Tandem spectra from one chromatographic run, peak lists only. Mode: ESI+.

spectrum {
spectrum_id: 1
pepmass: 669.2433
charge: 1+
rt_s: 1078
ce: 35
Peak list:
324.094,74%
325.079,100%
345.053,13%
445.149,10%
500.172,18%
529.171,30%
553.010,17%
632.294,22%
}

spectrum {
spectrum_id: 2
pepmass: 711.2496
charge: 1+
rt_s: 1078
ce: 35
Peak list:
350.137,11%
365.384,8%
367.258,48%
368.148,100%
369.386,5%
675.729,4%
694.018,14%
}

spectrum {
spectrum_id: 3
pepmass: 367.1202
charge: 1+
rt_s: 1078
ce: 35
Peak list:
205.002,100%
206.006,59%
321.899,4%
350.121,7%
}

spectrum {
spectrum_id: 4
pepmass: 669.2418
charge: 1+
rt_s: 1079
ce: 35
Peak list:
270.932,24%
324.066,100%
325.265,40%
345.095,80%
420.143,14%
485.033,11%
516.335,51%
529.361,53%
551.303,16%
553.939,13%
571.117,57%
632.849,55%
}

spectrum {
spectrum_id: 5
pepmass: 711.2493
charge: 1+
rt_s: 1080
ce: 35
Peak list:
350.086,32%
365.433,5%
367.180,68%
368.181,100%
370.144,7%
530.394,13%
613.979,7%
}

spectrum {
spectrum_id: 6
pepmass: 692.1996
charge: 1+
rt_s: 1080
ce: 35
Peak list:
347.169,9%
367.178,28%
368.215,6%
509.273,43%
510.308,13%
529.332,100%
530.381,34%
531.354,4%
}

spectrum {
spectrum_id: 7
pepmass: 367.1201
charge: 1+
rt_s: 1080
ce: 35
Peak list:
205.023,100%
206.079,47%
}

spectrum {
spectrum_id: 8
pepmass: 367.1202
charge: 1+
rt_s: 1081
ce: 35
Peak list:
205.013,100%
}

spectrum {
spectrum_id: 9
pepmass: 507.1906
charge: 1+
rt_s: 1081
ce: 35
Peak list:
183.067,65%
291.000,4%
330.148,4%
344.869,61%
367.117,100%
389.303,9%
409.311,4%
454.675,4%
470.928,4%
}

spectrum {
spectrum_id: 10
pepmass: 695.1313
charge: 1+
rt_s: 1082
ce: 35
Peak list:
348.085,100%
596.755,3%
661.242,4%
}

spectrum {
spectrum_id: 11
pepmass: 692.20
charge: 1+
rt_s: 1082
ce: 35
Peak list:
347.171,5%
367.183,22%
368.156,6%
509.186,44%
510.186,6%
529.266,100%
530.376,29%
}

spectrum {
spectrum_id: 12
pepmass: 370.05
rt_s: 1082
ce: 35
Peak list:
118.949,8%
157.989,71%
205.035,16%
206.242,16%
207.105,20%
217.001,4%
234.989,100%
238.011,4%
250.099,69%
272.008,51%
327.360,6%
343.085,3%
}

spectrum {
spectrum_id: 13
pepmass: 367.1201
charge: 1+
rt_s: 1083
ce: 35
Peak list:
204.996,100%
}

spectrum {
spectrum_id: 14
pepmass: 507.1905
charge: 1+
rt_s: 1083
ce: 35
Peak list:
183.050,69%
325.230,9%
344.998,75%
367.144,100%
463.065,13%
}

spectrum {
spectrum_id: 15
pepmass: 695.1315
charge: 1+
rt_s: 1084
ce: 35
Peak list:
348.149,100%
368.931,6%
533.071,4%
}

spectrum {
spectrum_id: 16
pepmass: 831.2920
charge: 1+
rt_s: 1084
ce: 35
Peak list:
367.273,59%
487.074,100%
564.546,8%
600.332,18%
649.138,12%
657.806,48%
733.197,13%
740.956,46%
785.134,20%
812.710,6%
}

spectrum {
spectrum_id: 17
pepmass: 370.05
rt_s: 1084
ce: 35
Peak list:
119.085,6%
120.938,13%
157.949,86%
205.122,22%
205.959,17%
207.094,29%
208.071,5%
216.929,5%
235.009,89%
238.274,6%
250.207,100%
272.238,22%
290.298,7%
351.068,8%
352.225,8%
}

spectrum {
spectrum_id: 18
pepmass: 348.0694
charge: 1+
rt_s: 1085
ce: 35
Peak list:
118.940,5%
136.004,100%
342.002,5%
}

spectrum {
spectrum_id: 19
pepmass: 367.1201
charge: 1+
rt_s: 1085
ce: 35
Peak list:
205.027,100%
}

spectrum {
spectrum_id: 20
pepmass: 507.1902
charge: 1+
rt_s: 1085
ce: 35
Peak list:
183.027,63%
343.746,6%
344.966,78%
367.224,100%
381.673,7%
389.143,22%
450.817,6%
486.847,4%
498.188,11%
}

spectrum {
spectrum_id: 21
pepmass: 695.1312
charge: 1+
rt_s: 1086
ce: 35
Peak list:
348.134,100%
532.235,4%
573.019,6%
}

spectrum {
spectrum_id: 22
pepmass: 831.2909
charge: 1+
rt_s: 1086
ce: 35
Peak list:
328.335,100%
361.957,31%
487.169,43%
549.773,22%
684.075,7%
}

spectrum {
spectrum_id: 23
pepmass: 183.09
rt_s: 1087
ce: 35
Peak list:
128.945,11%
141.924,6%
146.901,52%
164.894,100%
}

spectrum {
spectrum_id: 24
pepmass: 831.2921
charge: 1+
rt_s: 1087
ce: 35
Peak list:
367.146,31%
486.203,17%
487.036,100%
605.362,6%
648.888,6%
668.975,6%
713.372,13%
716.695,14%
793.429,9%
795.295,4%
812.182,20%
}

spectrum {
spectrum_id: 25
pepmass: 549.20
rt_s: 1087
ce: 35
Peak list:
325.239,7%
357.017,4%
367.012,27%
369.048,19%
402.278,26%
429.502,33%
457.261,8%
496.312,26%
512.850,18%
530.813,100%
532.128,16%
}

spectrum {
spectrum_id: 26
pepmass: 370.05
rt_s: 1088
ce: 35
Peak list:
120.951,23%
158.005,71%
204.915,33%
206.040,3%
207.115,54%
208.207,6%
235.066,100%
250.134,86%
272.251,37%
280.078,5%
282.284,4%
327.251,10%
351.346,5%
}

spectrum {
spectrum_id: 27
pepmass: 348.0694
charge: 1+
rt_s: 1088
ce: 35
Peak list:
135.970,100%
}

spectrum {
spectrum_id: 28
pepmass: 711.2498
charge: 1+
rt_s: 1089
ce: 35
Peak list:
367.266,100%
}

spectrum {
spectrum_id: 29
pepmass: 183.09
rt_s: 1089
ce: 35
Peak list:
128.875,12%
146.930,48%
164.907,100%
}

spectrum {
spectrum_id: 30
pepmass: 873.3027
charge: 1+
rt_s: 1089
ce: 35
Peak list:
536.358,100%
826.943,48%
}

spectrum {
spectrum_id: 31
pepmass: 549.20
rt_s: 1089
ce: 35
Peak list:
267.131,6%
338.319,5%
340.952,47%
366.230,13%
367.149,75%
369.218,18%
377.077,12%
387.259,28%
420.467,7%
429.144,19%
459.300,46%
474.728,24%
489.273,32%
502.992,17%
508.026,18%
512.944,46%
526.141,15%
530.891,100%
531.529,14%
532.278,6%
}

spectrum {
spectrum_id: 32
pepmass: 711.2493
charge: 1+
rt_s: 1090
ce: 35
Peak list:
367.260,100%
682.955,4%
}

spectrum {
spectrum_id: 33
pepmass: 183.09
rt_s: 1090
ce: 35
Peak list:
128.884,11%
141.883,4%
146.836,49%
164.960,100%
}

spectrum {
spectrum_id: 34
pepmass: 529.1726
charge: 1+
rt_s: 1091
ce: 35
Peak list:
205.126,5%
347.128,24%
367.223,100%
368.243,3%
}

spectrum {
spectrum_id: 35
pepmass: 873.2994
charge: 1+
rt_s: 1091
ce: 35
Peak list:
528.006,100%
529.558,56%
681.412,42%
707.033,50%
772.985,42%
821.459,69%
834.542,35%
854.809,42%
}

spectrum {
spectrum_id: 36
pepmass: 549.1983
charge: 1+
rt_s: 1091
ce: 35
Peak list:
296.766,14%
342.901,26%
368.969,31%
381.231,30%
386.926,8%
402.158,74%
425.492,13%
441.067,22%
450.822,100%
458.848,64%
461.517,12%
468.489,36%
472.041,65%
489.408,64%
503.308,14%
508.037,10%
512.796,5%
530.857,96%
531.738,25%
}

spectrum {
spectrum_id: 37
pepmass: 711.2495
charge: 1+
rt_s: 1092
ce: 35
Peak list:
207.104,6%
208.228,4%
367.210,100%
}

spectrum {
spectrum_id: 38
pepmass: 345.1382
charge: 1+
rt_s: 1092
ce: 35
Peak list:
162.963,14%
165.081,6%
183.000,100%
225.273,3%
299.239,5%
}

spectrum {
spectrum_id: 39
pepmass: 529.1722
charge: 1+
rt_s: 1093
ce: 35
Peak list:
205.085,4%
347.144,29%
348.198,4%
367.197,100%
368.236,4%
}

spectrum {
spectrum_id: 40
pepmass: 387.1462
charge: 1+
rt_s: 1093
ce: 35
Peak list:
205.044,100%
236.920,5%
297.185,9%
299.141,5%
315.376,7%
327.187,7%
351.070,12%
369.166,48%
}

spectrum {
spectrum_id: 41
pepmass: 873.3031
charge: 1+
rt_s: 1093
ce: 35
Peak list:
343.852,100%
529.553,39%
}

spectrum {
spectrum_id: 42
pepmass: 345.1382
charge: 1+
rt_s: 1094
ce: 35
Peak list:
164.855,4%
183.035,100%
256.130,5%
264.857,4%
328.395,6%
}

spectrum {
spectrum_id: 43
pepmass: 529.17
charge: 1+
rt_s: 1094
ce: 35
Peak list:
205.121,3%
347.113,26%
367.192,100%
368.241,4%
}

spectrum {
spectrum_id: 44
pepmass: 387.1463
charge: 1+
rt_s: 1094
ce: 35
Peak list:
188.101,4%
205.164,100%
271.931,4%
279.193,9%
297.249,7%
302.673,8%
327.210,9%
341.171,4%
351.338,6%
369.188,55%
}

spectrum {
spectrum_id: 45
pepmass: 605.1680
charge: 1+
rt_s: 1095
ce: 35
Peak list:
182.866,83%
206.917,4%
242.951,37%
260.820,98%
344.815,44%
354.237,5%
403.211,11%
405.095,21%
425.289,13%
443.069,80%
467.278,7%
490.311,6%
506.989,100%
508.945,6%
524.749,16%
529.347,67%
559.087,71%
569.155,31%
572.866,6%
586.916,41%
595.830,30%
}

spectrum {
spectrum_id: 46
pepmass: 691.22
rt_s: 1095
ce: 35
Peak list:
347.147,9%
367.171,23%
509.192,30%
529.321,100%
530.431,6%
}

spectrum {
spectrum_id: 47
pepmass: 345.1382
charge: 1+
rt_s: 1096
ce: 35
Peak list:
98.977,5%
147.035,37%
162.957,54%
164.863,33%
172.838,17%
183.065,100%
211.082,3%
226.137,8%
}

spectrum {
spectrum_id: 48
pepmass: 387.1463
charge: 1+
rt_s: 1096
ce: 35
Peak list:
174.877,4%
205.023,100%
266.847,7%
269.229,7%
274.162,4%
309.166,10%
346.201,3%
351.115,25%
368.074,5%
369.223,59%
}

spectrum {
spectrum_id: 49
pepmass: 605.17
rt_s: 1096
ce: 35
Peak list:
183.089,25%
224.859,19%
243.031,22%
258.106,29%
260.179,25%
260.995,83%
343.294,11%
344.703,72%
366.054,15%
404.950,15%
422.407,12%
423.437,4%
424.838,29%
440.297,5%
443.164,47%
506.516,41%
507.152,52%
515.180,62%
524.289,6%
529.532,100%
531.325,23%
569.057,30%
587.118,86%
}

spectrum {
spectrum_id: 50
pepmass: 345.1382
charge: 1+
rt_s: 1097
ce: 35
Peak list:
182.979,83%
184.212,100%
213.820,23%
226.245,30%
247.103,15%
270.179,37%
299.000,44%
313.775,6%
327.187,16%
328.186,23%
}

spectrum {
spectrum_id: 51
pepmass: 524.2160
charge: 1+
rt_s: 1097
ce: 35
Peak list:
298.316,8%
335.006,4%
345.032,7%
362.085,16%
368.173,3%
400.330,11%
432.472,17%
453.077,3%
477.893,11%
488.009,5%
505.527,4%
506.856,100%
}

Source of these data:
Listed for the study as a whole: food metagenome, blank sample
MS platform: LTQ-FT (Thermo Fisher Scientific)
Run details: organism: food metagenome; food: Pork hum
Project: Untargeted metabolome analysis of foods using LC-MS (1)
